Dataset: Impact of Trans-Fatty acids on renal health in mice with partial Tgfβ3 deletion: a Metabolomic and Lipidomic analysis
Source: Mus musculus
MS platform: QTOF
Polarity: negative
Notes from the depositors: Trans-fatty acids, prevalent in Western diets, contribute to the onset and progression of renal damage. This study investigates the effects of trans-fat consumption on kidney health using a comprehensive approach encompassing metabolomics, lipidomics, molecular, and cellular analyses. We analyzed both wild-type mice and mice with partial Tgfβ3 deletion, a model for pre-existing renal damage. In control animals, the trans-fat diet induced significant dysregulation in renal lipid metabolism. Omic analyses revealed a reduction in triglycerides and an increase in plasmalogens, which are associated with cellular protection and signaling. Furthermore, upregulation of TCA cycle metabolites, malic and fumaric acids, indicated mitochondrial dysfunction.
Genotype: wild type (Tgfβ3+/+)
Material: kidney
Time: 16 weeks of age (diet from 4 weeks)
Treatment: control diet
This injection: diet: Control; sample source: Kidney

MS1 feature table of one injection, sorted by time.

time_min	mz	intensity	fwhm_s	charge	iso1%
16.50	912.525	1.2e3	20	-	-
16.50	150.962	1.1e3	62	-	-
16.52	937.481	1.4e3	24	-	-
16.52	888.554	1.2e3	10	-	-
16.53	846.666	3.0e3	13	1	59
16.53	795.552	1.2e3	12	-	-
16.53	849.542	9.6e2	16	-	-
16.55	201.896	1.2e3	183	-	-
16.55	98.938	1.2e3	145	-	-
16.55	899.482	1.2e3	13	-	-
16.57	880.509	2.1e3	17	-	-
16.57	938.487	1.4e3	21	-	-
16.57	932.515	1.1e3	17	-	-
16.57	747.562	1.1e3	57	-	-
16.58	963.458	1.6e3	18	-	-
16.58	927.502	1.1e3	24	-	-
16.60	964.461	2.6e3	17	1	58
16.60	954.508	1.9e3	18	1	82
16.60	852.655	1.9e3	14	-	-
16.60	881.498	1.6e3	17	1	47
16.60	1032.448	1.5e3	17	-	-
16.60	906.601	1.1e3	8	-	-
16.60	926.502	9.7e2	27	-	-
16.62	990.708	1.5e3	16	1	68
16.62	948.494	1.2e3	19	1	67
16.63	814.548	1.2e3	46	-	-
16.65	858.601	3.2e3	50	-	-
16.65	824.545	2.4e3	48	-	-
16.65	887.536	2.3e3	12	-	-
16.65	892.605	1.1e3	21	-	-
16.65	889.475	1.0e3	15	-	-
16.67	748.398	2.9e3	18	1	47
16.67	738.369	2.1e3	12	1	40
16.67	703.475	1.3e3	13	-	-
16.67	695.545	1.0e3	21	-	-
16.70	729.474	2.5e3	15	-	-
16.70	128.933	1.0e3	32	-	-
16.72	904.615	3.6e3	15	1	60
16.72	728.555	2.0e3	32	-	-
16.72	96.939	1.2e3	128	-	-
16.73	845.645	1.4e3	5	-	-
16.73	825.548	1.2e3	65	-	-
16.73	187.941	1.1e3	32	-	-
16.73	780.354	1.0e3	15	-	-
16.75	874.591	3.6e3	39	1	57
16.75	792.383	1.4e3	19	-	-
16.75	798.645	1.4e3	12	1	57
16.75	160.842	1.0e3	39	-	-
16.77	844.644	3.2e3	14	1	47
16.77	751.495	2.4e3	13	1	47
16.77	800.557	1.9e3	18	1	67
16.77	810.448	1.4e3	18	-	-
16.77	730.477	1.2e3	12	-	-
16.77	778.357	1.1e3	20	-	-
16.77	727.489	1.1e3	13	-	-
16.77	239.904	1.1e3	61	-	-
16.77	933.466	1.0e3	36	-	-
16.78	765.511	2.9e3	14	-	-
16.78	796.417	1.4e3	14	-	-
16.78	812.464	9.7e2	11	-	-
16.80	688.588	3.7e3	14	1	52
16.80	784.434	3.2e3	19	1	51
16.82	801.415	2.5e3	17	-	-
16.82	986.714	1.6e3	15	1	79
16.82	787.518	1.3e3	10	-	-
16.82	1168.791	1.1e3	10	1	71
16.82	166.994	1.0e3	89	-	-
16.83	794.462	3.8e3	16	1	56
16.83	868.607	2.7e3	30	-	-
16.83	791.386	2.4e3	18	-	-
16.83	872.682	1.3e3	13	1	76
16.83	878.513	1.1e3	43	-	-
16.85	1017.727	1.3e3	13	-	-
16.88	876.677	2.6e3	12	1	53
16.90	844.607	2.0e3	18	1	58
16.90	930.573	1.1e3	13	-	-
16.92	1024.661	1.3e3	15	-	-
16.93	737.490	1.7e3	11	1	62
16.93	869.610	1.4e3	33	-	-
16.93	727.462	1.0e3	7	-	-
16.97	1009.552	9.7e2	34	-	-
16.98	255.010	1.5e3	60	-	-
16.98	887.561	1.1e3	35	-	-
16.98	902.598	1.0e3	23	-	-
17.00	1038.153	1.7e3	198	-	-
17.00	831.092	9.7e2	40	-	-
17.02	199.900	2.5e3	309	-	-
17.02	898.633	2.0e3	24	1	38
17.02	974.566	1.4e3	27	1	78
17.03	966.100	2.5e3	15	-	-
17.03	968.578	1.5e3	45	1	62
17.03	818.067	1.1e3	53	-	-
17.03	787.529	9.8e2	15	-	-
17.05	830.093	1.6e3	201	-	-
17.05	814.102	1.2e3	114	-	-
17.05	948.159	1.2e3	121	1	85
17.07	770.569	3.5e3	25	1	48
17.07	897.631	3.4e3	22	-	-
17.07	680.057	3.2e3	117	-	-
17.07	207.974	1.0e3	18	-	-
